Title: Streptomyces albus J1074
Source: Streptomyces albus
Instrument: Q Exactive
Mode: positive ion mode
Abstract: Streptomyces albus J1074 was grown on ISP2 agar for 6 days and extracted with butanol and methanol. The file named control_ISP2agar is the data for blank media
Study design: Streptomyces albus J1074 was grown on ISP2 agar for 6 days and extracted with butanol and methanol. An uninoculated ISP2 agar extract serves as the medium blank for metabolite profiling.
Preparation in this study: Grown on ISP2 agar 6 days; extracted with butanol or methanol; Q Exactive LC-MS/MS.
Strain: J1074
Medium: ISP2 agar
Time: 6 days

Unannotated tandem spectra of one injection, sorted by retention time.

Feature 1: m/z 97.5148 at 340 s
**above 20% of base peak** 86.007
**5-20%** 88.953
**below 5%** 90.948

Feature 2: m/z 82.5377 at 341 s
**above 20% of base peak** 80.035

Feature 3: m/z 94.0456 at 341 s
**above 20% of base peak** 80.035	82.014
**5-20%** 92.000

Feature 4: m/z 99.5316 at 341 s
**above 20% of base peak** 81.071	88.005	97.010
**5-20%** 83.086	87.005

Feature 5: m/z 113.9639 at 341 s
**above 20% of base peak** 90.948	113.964
**5-20%** 91.001	96.081	108.958
**below 5%** 81.996

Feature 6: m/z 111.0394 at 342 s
**above 20% of base peak** 88.005	97.010
**5-20%** 87.005

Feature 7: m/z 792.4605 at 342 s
**above 20% of base peak** 521.332	649.389	792.461
**5-20%** 375.262	475.326	503.322	604.370	632.361

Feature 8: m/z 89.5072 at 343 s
**above 20% of base peak** 87.005

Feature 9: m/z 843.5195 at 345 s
**above 20% of base peak** 521.330	649.389	843.519
**5-20%** 375.261	475.324	503.322	604.367	632.363

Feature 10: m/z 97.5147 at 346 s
**above 20% of base peak** 86.007
**5-20%** 88.953

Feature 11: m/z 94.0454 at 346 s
**above 20% of base peak** 80.035	82.014

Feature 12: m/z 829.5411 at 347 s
**above 20% of base peak** 649.389	829.540
**5-20%** 475.325	503.320	521.331	604.368	632.362
**below 5%** 375.261	477.267	546.361	812.511

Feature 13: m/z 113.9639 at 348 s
**above 20% of base peak** 90.948	113.964
**5-20%** 81.996	91.002	96.081	108.959

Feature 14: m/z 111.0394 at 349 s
**above 20% of base peak** 88.005	97.010
**5-20%** 87.005

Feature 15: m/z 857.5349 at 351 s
**above 20% of base peak** 521.331	649.389	857.535
**5-20%** 375.261	475.325	503.321	604.368	632.362

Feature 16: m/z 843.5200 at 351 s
**above 20% of base peak** 521.331	649.389
**5-20%** 375.261	475.327	503.320	604.369	632.366	843.521

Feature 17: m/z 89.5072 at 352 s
**above 20% of base peak** 87.005

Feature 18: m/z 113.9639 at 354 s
**above 20% of base peak** 90.948	113.964
**5-20%** 81.996	91.001	91.058	96.081	108.959

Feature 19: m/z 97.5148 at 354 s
**above 20% of base peak** 86.007
**5-20%** 88.953	95.013
**below 5%** 83.868

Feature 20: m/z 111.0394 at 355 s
**above 20% of base peak** 88.005	97.010
**5-20%** 87.005

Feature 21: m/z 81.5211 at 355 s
**above 20% of base peak** 81.018	81.070

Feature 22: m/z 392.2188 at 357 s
**above 20% of base peak** 105.070	149.023	150.027
**5-20%** 167.034
**below 5%** 144.081

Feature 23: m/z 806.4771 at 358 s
**above 20% of base peak** 535.347	663.405	806.477
**5-20%** 489.341	618.382	646.377

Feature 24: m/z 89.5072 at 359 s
**above 20% of base peak** 87.005

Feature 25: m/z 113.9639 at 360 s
**above 20% of base peak** 90.948	113.964
**5-20%** 81.996	91.002	96.081	108.959
**below 5%** 97.065

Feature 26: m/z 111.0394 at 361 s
**above 20% of base peak** 88.005	97.010
**5-20%** 87.004

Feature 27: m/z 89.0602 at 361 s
**above 20% of base peak** 87.005

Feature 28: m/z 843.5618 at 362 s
**above 20% of base peak** 663.405	843.555
**5-20%** 489.341	517.333	535.348	618.383	646.378	826.526
**below 5%** 477.269	560.376

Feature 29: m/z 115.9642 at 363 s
**above 20% of base peak** 92.948	92.999	93.037	115.964
**5-20%** 88.076	90.948

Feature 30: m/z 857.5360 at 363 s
**above 20% of base peak** 535.347	663.405	857.536
**5-20%** 489.341	517.335	618.383	646.377	649.389
